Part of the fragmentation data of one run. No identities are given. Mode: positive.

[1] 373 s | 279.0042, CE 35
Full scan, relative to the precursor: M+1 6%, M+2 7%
M/Z | 237.821 | 204.863 | 149.098 | 261.039 | 238.942 | 166.979 | 235.087 | 255.068 | 205.914 | 251.930 | 264.030 | 262.972 | 251.104
relative abundance | 100.0 | 43.8 | 14.2 | 14.1 | 8.2 | 6.7 | 4.8 | 3.4 | 3.3 | 2.8 | 2.7 | 2.1 | 2.1

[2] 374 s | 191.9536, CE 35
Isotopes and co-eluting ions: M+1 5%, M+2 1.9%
M/Z | 176.946
relative abundance | 100.0

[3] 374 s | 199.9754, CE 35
M/Z | 158.983 | 74.103 | 176.862 | 100.133
relative abundance | 100.0 | 8.1 | 3.6 | 2.9

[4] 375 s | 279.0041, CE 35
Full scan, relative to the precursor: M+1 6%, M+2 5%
M/Z | 237.924 | 204.881 | 260.801 | 236.987 | 149.048 | 255.748 | 239.028 | 167.090 | 235.169 | 263.032 | 255.038 | 262.017 | 221.085 | 234.070 | 205.954 | 252.010 | 265.057 | 251.260 | 264.034 | 232.991 | 193.192
relative abundance | 100.0 | 48.3 | 24.9 | 18.8 | 15.4 | 9.4 | 9.0 | 7.6 | 5.1 | 4.9 | 4.7 | 4.3 | 3.9 | 3.3 | 2.9 | 2.8 | 2.7 | 2.3 | 2.3 | 2.2 | 2.2

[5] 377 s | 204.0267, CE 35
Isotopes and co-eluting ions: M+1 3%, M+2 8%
M/Z | 163.047 | 180.951 | 186.999 | 186.076 | 157.993
relative abundance | 100.0 | 26.7 | 2.9 | 2.9 | 2.0

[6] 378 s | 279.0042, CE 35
M/Z | 237.788 | 204.942 | 261.000 | 149.057 | 238.938 | 235.107 | 167.164 | 260.229 | 236.281 | 205.929 | 221.163 | 262.029 | 252.044 | 264.014 | 265.136 | 233.953 | 223.106 | 193.083
relative abundance | 100.0 | 45.8 | 18.7 | 13.7 | 8.2 | 5.4 | 5.2 | 4.7 | 3.7 | 3.6 | 3.5 | 3.3 | 3.0 | 2.9 | 2.5 | 2.3 | 2.1 | 2.0

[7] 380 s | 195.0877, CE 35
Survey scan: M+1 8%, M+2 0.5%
M/Z | 139.167 | 154.936 | 138.111 | 178.061 | 179.114 | 152.078 | 111.024 | 134.140 | 172.935
relative abundance | 100.0 | 95.8 | 34.1 | 29.9 | 7.3 | 5.5 | 2.8 | 2.6 | 2.5

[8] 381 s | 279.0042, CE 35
M/Z | 237.842 | 204.886 | 260.955 | 149.132 | 238.977 | 255.766 | 235.209 | 167.006 | 260.091 | 234.036 | 255.038 | 205.945 | 221.105 | 261.975 | 263.068 | 264.050 | 251.298
relative abundance | 100.0 | 36.2 | 17.7 | 11.0 | 9.1 | 7.4 | 5.5 | 5.4 | 4.7 | 3.3 | 3.2 | 2.7 | 2.7 | 2.3 | 2.3 | 2.3 | 2.1

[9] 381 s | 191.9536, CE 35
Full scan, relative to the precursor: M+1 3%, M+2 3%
M/Z | 177.029
relative abundance | 100.0

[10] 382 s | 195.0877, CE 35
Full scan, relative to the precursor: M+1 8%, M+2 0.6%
M/Z | 139.087 | 154.950 | 138.165 | 178.080 | 179.053 | 152.056 | 173.071 | 183.915 | 160.178 | 168.054 | 164.060 | 151.093
relative abundance | 100.0 | 88.5 | 31.9 | 18.5 | 5.3 | 4.7 | 4.1 | 2.7 | 2.4 | 2.2 | 2.2 | 2.0

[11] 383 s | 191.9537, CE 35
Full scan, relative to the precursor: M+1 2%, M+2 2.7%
M/Z | 176.951 | 177.992 | 147.038 | 150.027
relative abundance | 100.0 | 5.5 | 3.0 | 2.3

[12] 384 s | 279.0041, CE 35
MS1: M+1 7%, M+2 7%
M/Z | 238.004 | 204.904 | 260.792 | 149.075 | 235.129 | 237.289 | 193.094 | 201.087 | 263.102 | 220.950 | 167.068 | 251.013 | 253.008 | 264.170 | 208.965 | 243.005 | 261.951 | 233.130 | 207.128
relative abundance | 100.0 | 80.2 | 27.4 | 24.3 | 11.0 | 10.7 | 9.9 | 6.1 | 6.0 | 5.5 | 5.3 | 4.1 | 3.6 | 3.2 | 3.1 | 3.0 | 2.7 | 2.3 | 2.2

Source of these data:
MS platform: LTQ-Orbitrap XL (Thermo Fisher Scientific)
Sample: blank injection
Project: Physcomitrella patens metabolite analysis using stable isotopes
